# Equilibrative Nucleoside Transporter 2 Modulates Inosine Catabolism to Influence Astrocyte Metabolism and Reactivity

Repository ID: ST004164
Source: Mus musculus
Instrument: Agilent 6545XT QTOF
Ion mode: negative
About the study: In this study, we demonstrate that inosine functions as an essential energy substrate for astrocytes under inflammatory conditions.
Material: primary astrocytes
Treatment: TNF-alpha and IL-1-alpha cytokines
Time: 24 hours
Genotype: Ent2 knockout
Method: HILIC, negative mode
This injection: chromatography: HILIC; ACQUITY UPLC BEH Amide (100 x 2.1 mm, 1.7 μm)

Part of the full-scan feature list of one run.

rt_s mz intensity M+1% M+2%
373 143.0 3.6e2 - -
374 671.1 2.9e2 - -
381 579.2 3.5e2 - -
385 417.1 2.6e2 - -
387 232.9 3.0e2 - -
388 337.0 3.3e2 - -
388 164.0 2.9e2 - -
389 544.0 3.4e2 - -
389 417.1 3.2e2 - -
390 192.0 3.9e2 - -
390 294.0 3.2e2 - -
390 559.9 3.5e2 - -
399 66.0 3.4e2 - -
405 157.0 2.4e2 - -
412 179.0 2.8e2 - -
421 179.0 3.6e2 - -
421 272.9 3.1e2 - -
426 156.9 3.0e2 - -
431 417.1 3.2e2 - -
431 80.9 2.6e2 - -
436 189.0 2.4e2 - -
439 259.6 3.4e2 - -
440 129.0 2.9e2 - -
442 189.0 2.8e2 - -
446 80.9 3.2e2 - -
450 417.1 3.9e2 - -
451 199.0 3.6e2 - -
451 195.9 2.8e2 - -
451 66.0 3.5e2 - -
452 259.6 3.1e2 - -
452 272.9 2.8e2 - -
453 265.1 2.9e2 - -
455 156.9 3.5e2 - -
463 292.9 3.1e2 - -
470 272.9 3.7e2 - -
486 120.0 3.1e2 - -
495 478.1 2.6e2 - -
497 252.0 3.5e2 - -
497 120.0 3.2e2 - -
498 483.7 3.1e2 - -
504 436.1 3.9e2 - -
504 80.9 3.5e2 - -
505 303.5 2.8e2 - -
505 416.1 2.8e2 - -
508 292.9 4.1e2 - -
508 272.9 3.9e2 - -
510 483.7 3.1e2 - -
511 483.4 3.1e2 - -
513 336.9 3.2e2 - -
515 120.0 2.2e2 - -
521 336.9 2.9e2 - -
522 167.0 2.9e2 - -
522 120.0 2.5e2 - -
522 66.0 3.5e2 - -
524 80.9 2.7e2 - -
529 179.0 4.1e2 - -
529 66.0 3.2e2 - -
533 80.9 2.9e2 - -
534 416.1 3.1e2 - -
534 463.1 2.5e2 - -
535 478.1 3.7e2 - -
538 120.0 3.8e2 - -
540 469.1 2.6e2 - -
541 167.0 2.6e2 - -
543 426.1 2.6e2 - -
547 303.5 3.3e2 - -
550 372.1 2.6e2 - -
554 120.0 3.8e2 - -
554 344.0 2.5e2 - -
554 167.0 2.3e2 - -
558 208.0 2.9e2 - -
559 233.0 2.9e2 - -
560 120.0 3.2e2 - -
561 80.9 3.1e2 - -
561 347.1 2.6e2 - -
563 272.9 3.7e2 - -
564 179.0 3.8e2 - -
565 260.1 3.2e2 - -
566 255.2 3.2e2 - -
567 344.0 3.4e2 - -
569 416.1 2.9e2 - -
569 489.4 2.7e2 - -
570 120.0 3.8e2 - -
571 463.1 3.9e2 - -
572 120.0 3.4e2 - -
573 255.2 2.6e2 - -
575 301.0 2.9e2 - -
576 80.9 2.8e2 - -
580 76.0 3.1e2 - -
581 347.1 3.5e2 - -
581 97.0 3.3e2 - -
581 120.0 3.7e2 - -
581 489.4 2.8e2 - -
581 255.2 2.8e2 - -
585 301.0 3.4e2 - -
586 167.0 2.9e2 - -
588 97.0 4.0e2 - -
588 83.0 3.9e2 - -
588 434.1 2.8e2 - -
591 208.0 3.8e2 - -
592 489.4 3.0e2 - -
592 260.1 3.1e2 - -
594 120.0 3.8e2 - -
594 255.2 3.2e2 - -
596 416.1 3.6e2 - -
597 347.1 3.1e2 - -
598 120.0 4.0e2 - -
600 260.1 4.0e2 - -
600 179.0 3.7e2 - -
602 416.1 3.2e2 - -
603 396.9 3.8e2 - -
603 373.1 2.8e2 - -
604 80.9 3.1e2 - -
605 469.1 3.4e2 - -
605 255.2 2.5e2 - -
609 463.1 4.0e2 - -
611 301.0 3.9e2 - -
613 120.0 3.8e2 - -
614 83.0 3.5e2 - -
615 416.1 3.3e2 - -
617 489.7 3.1e2 - -
618 272.9 3.9e2 - -
619 80.9 2.6e2 - -
620 179.0 3.6e2 - -
621 468.7 3.5e2 - -
622 489.4 3.6e2 - -
622 233.0 3.2e2 - -
622 489.1 2.6e2 - -
625 416.1 2.8e2 - -
626 295.0 3.4e2 - -
628 260.1 3.1e2 - -
628 167.0 2.6e2 - -
629 608.1 2.6e2 - -
630 468.7 2.6e2 - -
630 255.2 3.2e2 - -
631 301.0 3.7e2 - -
631 83.0 2.9e2 - -
631 434.1 2.5e2 - -
633 416.1 3.1e2 - -
636 489.7 3.4e2 - -
636 120.0 3.3e2 - -
638 233.0 3.7e2 - -
638 347.1 3.5e2 - -
639 463.0 3.6e2 - -
640 179.0 3.7e2 - -
641 83.0 2.7e2 - -
643 396.9 3.4e2 - -
644 416.1 3.6e2 - -
644 80.9 2.8e2 - -
645 489.4 3.7e2 - -
645 468.7 3.5e2 - -
645 373.1 2.8e2 - -
646 295.0 3.0e2 - -
646 617.1 2.9e2 - -
648 83.0 2.9e2 - -
648 97.0 2.7e2 - -
649 255.2 3.2e2 - -
649 469.4 2.9e2 - -
649 301.0 2.9e2 - -
650 167.0 2.4e2 - -
651 516.6 3.7e2 - -
651 434.1 3.3e2 - -
651 295.0 2.5e2 - -
652 337.9 2.8e2 - -
653 347.1 3.5e2 - -
655 80.9 3.5e2 - -
656 617.1 3.3e2 - -
657 301.0 3.1e2 - -
657 295.0 2.7e2 - -
659 255.2 3.2e2 - -
661 426.6 2.7e2 - -
665 489.7 3.9e2 - -
666 167.0 2.7e2 - -
667 281.5 2.4e2 - -
670 251.0 3.0e2 - -
670 517.1 2.8e2 - -
675 466.9 3.7e2 - -
676 237.6 3.2e2 - -
676 508.1 2.8e2 - -
676 483.1 3.2e2 - -
676 617.4 2.4e2 - -
677 462.5 3.1e2 - -
678 484.4 3.8e2 - -
678 525.6 3.0e2 - -
680 80.9 3.1e2 - -
681 525.1 3.0e2 - -
682 434.1 4.0e2 - -
682 525.6 3.8e2 - -
682 391.1 2.6e2 - -
682 463.4 3.9e2 - -
683 508.1 3.4e2 - -
683 179.0 2.9e2 - -
683 634.1 2.9e2 - -
684 337.9 3.9e2 - -
684 85.0 3.4e2 - -
686 456.0 3.4e2 - -
687 544.4 3.7e2 - -
688 634.1 3.4e2 - -
688 474.7 2.9e2 - -
689 372.1 3.6e2 - -
689 80.9 2.4e2 - -
690 233.0 3.7e2 - -
690 381.7 3.2e2 - -
690 460.1 2.8e2 - -
690 544.8 3.4e2 - -
691 247.1 3.7e2 - -
691 525.1 2.8e2 - -
691 483.1 4.1e2 - -
692 434.1 3.4e2 - -
692 475.1 3.1e2 - -
692 425.6 2.6e2 - -
693 373.1 3.7e2 - -
693 451.7 4.1e2 - -
693 312.0 3.4e2 - -
694 617.4 3.6e2 - -
696 544.8 3.6e2 - -
696 484.4 3.6e2 - -
696 490.1 3.2e2 - -
696 463.7 2.7e2 - -
696 622.8 2.6e2 - -
697 623.4 2.4e2 - -
697 462.6 3.4e2 - -
698 281.5 4.1e2 - -
698 525.6 3.7e2 - -
699 456.0 3.4e2 - -
699 247.1 2.6e2 - -
701 451.6 3.0e2 - -
701 79.0 3.9e2 - -
701 373.1 3.4e2 - -
702 623.1 3.9e2 - -
702 85.0 2.6e2 - -
702 301.0 3.7e2 - -
702 175.0 2.9e2 - -
702 237.6 2.9e2 - -
703 79.0 4.0e2 - -
703 426.6 3.6e2 - -
705 329.1 2.8e2 - -
705 525.1 2.5e2 - -
706 391.1 3.3e2 - -
707 233.0 2.9e2 - -
707 251.0 2.9e2 - -
707 467.2 3.3e2 - -
710 73.0 3.2e2 - -
710 272.1 2.6e2 - -
711 463.7 2.9e2 - -
714 163.1 2.4e2 - -
715 281.5 3.0e2 - -
715 608.1 3.4e2 - -
716 717.1 2.9e2 - -
717 617.4 2.8e2 - -
719 517.1 3.0e2 - -
721 467.1 2.9e2 - -
721 260.1 2.5e2 - -
721 483.1 3.8e2 - -
725 469.4 3.5e2 - -
727 489.7 3.2e2 - -
728 99.0 2.7e2 - -
731 608.1 3.6e2 - -
732 79.0 2.9e2 - -
733 508.1 3.6e2 - -
734 517.1 3.4e2 - -
736 120.0 4.1e2 - -
738 372.1 2.4e2 - -
739 463.4 3.3e2 - -
743 99.0 2.8e2 - -
744 73.0 3.1e2 - -
745 79.0 3.1e2 - -
745 478.4 2.8e2 - -
746 608.1 3.0e2 - -
748 477.4 3.1e2 - -
750 78.0 3.3e2 - -
752 231.0 2.6e2 - -
756 99.0 3.2e2 - -
764 516.6 3.3e2 - -
765 231.0 2.9e2 - -
768 136.9 3.1e2 - -
776 477.4 3.1e2 - -
776 78.0 3.0e2 - -
776 463.1 3.8e2 - -
776 136.9 2.8e2 - -
779 131.0 2.8e2 - -
780 416.1 3.6e2 - -
786 69.0 3.7e2 - -
789 131.0 3.0e2 - -
796 416.1 3.1e2 - -
803 231.0 3.5e2 - -
806 80.9 2.7e2 - -
809 477.7 3.0e2 - -
809 416.1 2.7e2 - -
815 281.0 3.8e2 - -
817 121.0 3.4e2 - -
823 283.3 2.9e2 - -
834 83.0 3.4e2 - -
835 283.3 2.7e2 - -
838 231.0 3.6e2 - -
839 121.0 3.1e2 - -
839 157.0 3.6e2 - -
841 131.0 3.9e2 - -
843 83.0 3.4e2 - -
846 231.0 4.0e2 - -
846 147.0 2.9e2 - -
849 131.0 2.7e2 - -
852 113.0 2.8e2 - -
853 83.0 3.3e2 - -
858 157.0 3.4e2 - -
866 131.0 3.1e2 - -
872 231.0 2.9e2 - -
878 69.0 3.4e2 - -
879 231.0 2.6e2 - -
880 131.0 3.6e2 - -
890 157.0 3.7e2 - -
893 231.0 3.4e2 - -
895 113.0 2.6e2 - -
897 69.0 3.7e2 - -
898 131.0 3.1e2 - -
905 121.0 2.9e2 - -
906 113.0 3.7e2 - -
911 69.0 3.5e2 - -
925 121.0 3.2e2 - -
930 157.0 3.3e2 - -
935 283.3 3.1e2 - -
937 281.0 2.3e2 - -
949 231.0 2.6e2 - -
